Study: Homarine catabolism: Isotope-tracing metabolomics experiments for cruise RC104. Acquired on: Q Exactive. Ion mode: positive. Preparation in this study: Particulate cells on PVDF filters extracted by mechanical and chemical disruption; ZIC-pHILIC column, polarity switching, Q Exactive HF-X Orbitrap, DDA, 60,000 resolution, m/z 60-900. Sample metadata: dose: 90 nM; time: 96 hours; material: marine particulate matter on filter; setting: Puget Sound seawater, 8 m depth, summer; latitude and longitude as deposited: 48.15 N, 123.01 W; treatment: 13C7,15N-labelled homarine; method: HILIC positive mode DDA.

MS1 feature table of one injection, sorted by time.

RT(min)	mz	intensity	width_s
13.47	133.0634	8.4e3	53
13.49	99.0920	9.5e3	97
13.49	167.0429	8.2e3	51
13.51	223.0205	1.1e4	51
13.51	262.1506	1.1e4	12
13.54	284.9875	3.9e4	112
13.54	112.0507	3.6e4	51
13.54	240.0216	2.3e4	68
13.54	99.9876	8.4e3	79
13.56	522.2022	2.6e4	30
13.56	109.0286	1.7e4	49
13.56	434.9287	8.7e3	27
13.56	129.1022	7.9e3	27
13.58	453.9734	1.3e4	60
13.61	137.0456	4.8e4	50
13.61	106.0527	1.3e4	39
13.61	384.4021	1.0e4	46
13.63	126.0314	4.9e4	71
13.63	184.0292	1.6e4	31
13.63	143.0549	1.4e4	149
13.63	222.0238	1.0e4	84
13.63	74.5311	7.9e3	14
13.65	219.0049	1.4e4	32
13.65	168.0500	8.4e3	74
13.68	165.0506	1.8e4	32
13.68	145.9341	1.4e4	81
13.68	187.1439	1.3e4	22
13.70	140.9969	3.4e4	76
13.72	198.0115	1.2e4	65
13.72	63.0640	9.8e3	59
13.74	154.9476	1.2e4	56
13.74	285.0926	1.1e4	21
13.74	226.1798	8.6e3	21
13.74	256.2630	8.2e3	22
13.77	137.9801	1.1e4	79
13.77	243.2063	8.5e3	24
13.77	123.0553	8.1e3	28
13.77	319.1139	8.0e3	45
13.79	313.0510	8.3e3	15
13.81	584.0879	1.9e4	24
13.84	237.9869	3.7e4	75
13.84	179.9965	1.6e4	54
13.84	158.0147	1.4e4	83
13.84	62.9824	1.2e4	78
13.84	122.6879	1.1e4	87
13.84	141.0061	1.1e4	20
13.84	289.1611	8.4e3	11
13.84	405.0085	8.3e3	21
13.84	99.0406	8.0e3	35
13.84	83.0382	8.0e3	21
13.86	96.9576	2.0e4	86
13.86	273.0365	1.6e4	31
13.86	254.9984	8.9e3	69
13.86	512.8942	8.7e3	34
13.86	210.0580	8.5e3	12
13.86	159.0302	7.9e3	44
13.88	201.0386	2.4e4	113
13.88	437.9959	1.8e4	67
13.88	128.9534	1.5e4	34
13.88	311.9656	1.1e4	42
13.88	242.0193	9.7e3	39
13.88	330.9748	9.1e3	53
13.88	345.9412	8.6e3	39
13.88	141.0219	8.2e3	46
13.91	130.9327	1.5e4	78
13.91	229.9496	1.2e4	54
13.91	237.0155	1.0e4	32
13.91	290.2684	8.9e3	51
13.93	131.0814	1.1e4	88
13.95	140.9969	3.5e4	14
13.95	232.9833	2.0e4	59
13.95	200.0420	1.9e4	40
13.95	215.0884	1.8e4	38
13.95	261.9457	1.1e4	60
13.95	320.1088	9.5e3	56
13.95	225.9838	9.0e3	17
13.97	195.9741	5.1e4	71
13.97	241.0185	2.6e4	79
13.97	223.0498	1.5e4	90
14.00	219.9890	1.5e4	71
14.00	186.9438	1.4e4	22
14.00	236.9529	7.8e3	35
14.00	206.9337	7.7e3	17
14.02	239.9845	1.7e4	67
14.02	123.3942	9.5e3	33
14.02	201.0010	9.5e3	71
14.02	117.1023	8.0e3	34
14.05	240.9978	4.0e4	115
14.05	162.9288	9.8e3	61
14.05	283.9535	9.1e3	59
14.05	185.0257	8.5e3	69
14.05	109.0762	8.0e3	27
14.07	199.0411	6.6e4	31
14.07	239.0210	5.6e4	82
14.07	199.0057	4.4e4	120
14.07	198.0089	4.0e4	112
14.07	364.0645	2.7e4	36
14.07	253.9644	2.4e4	64
14.07	267.9760	2.0e4	50
14.07	223.9863	1.9e4	80
14.07	243.0260	1.9e4	50
14.07	238.9877	1.6e4	40
14.07	283.0184	1.5e4	25
14.07	207.0050	1.2e4	41
14.07	256.9753	1.2e4	22
14.07	300.9650	9.4e3	76
14.07	212.9381	8.5e3	38
14.09	278.0631	5.0e4	39
14.09	171.9591	4.3e4	79
14.09	328.9773	4.0e4	121
14.09	140.9969	3.3e4	8
14.09	239.9637	2.3e4	42
14.09	414.9798	1.1e4	82
14.09	261.1429	9.8e3	124
14.09	183.0780	9.7e3	93
14.09	88.1125	8.8e3	62
14.09	501.9128	8.8e3	32
14.11	221.0230	3.5e4	75
14.11	212.9856	3.5e4	112
14.11	127.0389	3.1e4	34
14.11	324.0323	2.1e4	18
14.11	396.9694	1.8e4	69
14.11	203.9554	1.0e4	50
14.11	209.0517	8.7e3	27
14.11	523.8947	8.6e3	24
14.11	439.9933	8.6e3	53
14.11	362.9268	8.5e3	22
14.11	254.9652	7.9e3	15
14.14	346.9493	1.3e4	46
14.16	220.9192	1.0e4	60
14.16	165.0301	8.9e3	27
14.16	352.9796	8.6e3	65
14.16	143.0663	8.2e3	58
14.16	255.9619	7.9e3	42
14.16	409.9834	7.8e3	13
14.18	120.9723	3.2e4	72
14.18	233.9801	2.3e4	76
14.18	237.0005	1.9e4	60
14.18	496.9165	1.3e4	65
14.18	180.0726	9.0e3	68
14.21	247.9600	2.3e4	62
14.21	345.9412	7.9e3	9
14.23	304.9364	1.7e4	71
14.23	358.2005	9.2e3	104
14.23	409.8302	8.6e3	11
14.23	186.0358	7.9e3	8
14.26	140.9969	4.2e4	28
14.26	123.0487	2.4e4	25
14.26	173.9922	1.9e4	56
14.26	684.2544	1.4e4	25
14.26	340.0802	1.3e4	25
14.26	190.9561	9.3e3	68
14.28	159.0075	1.0e4	91
14.30	224.9787	6.0e4	10
14.30	95.0495	4.1e4	13
14.30	284.0030	3.8e4	13
14.30	258.9542	2.3e4	7
14.30	240.9561	1.8e4	7
14.30	242.9766	9.2e3	12
14.30	170.0267	8.3e3	43
14.33	596.2386	2.6e4	17
14.33	400.9112	1.6e4	80
14.35	261.0365	3.8e4	47
14.35	363.9597	1.3e4	66
14.35	352.2587	1.2e4	138
14.35	277.1025	1.0e4	11
14.38	215.0888	1.5e4	28
14.38	416.0787	8.5e3	5
14.38	186.1850	8.4e3	78
14.38	115.0948	7.7e3	24
14.40	223.0051	3.9e4	8
14.40	225.0155	3.6e4	36
14.42	392.2868	1.0e4	47
14.42	133.0631	8.9e3	24
14.44	83.0380	1.1e4	21
14.46	161.9702	3.3e4	40
14.46	385.9343	8.6e3	12
14.49	278.0113	2.1e4	31
14.49	205.0010	2.1e4	37
14.49	215.0877	1.7e4	18
14.49	462.9778	1.3e4	16
14.49	258.1097	9.2e3	14
14.49	700.8541	8.0e3	29
14.49	75.0940	8.0e3	25
14.51	335.9637	2.5e4	29
14.51	134.1174	2.3e4	69
14.51	115.0588	1.8e4	58
14.51	496.8645	1.7e4	41
14.51	147.0915	1.5e4	58
14.51	134.0318	1.3e4	24
14.51	76.0398	1.1e4	21
14.51	153.0504	9.4e3	56
14.51	260.9984	9.1e3	12
14.54	223.0051	4.3e4	31
14.54	713.8854	2.4e4	22
14.54	228.2319	1.5e4	62
14.54	247.0199	1.3e4	37
14.54	234.1849	1.1e4	59
14.54	187.1261	8.8e3	67
14.54	110.0602	8.4e3	21
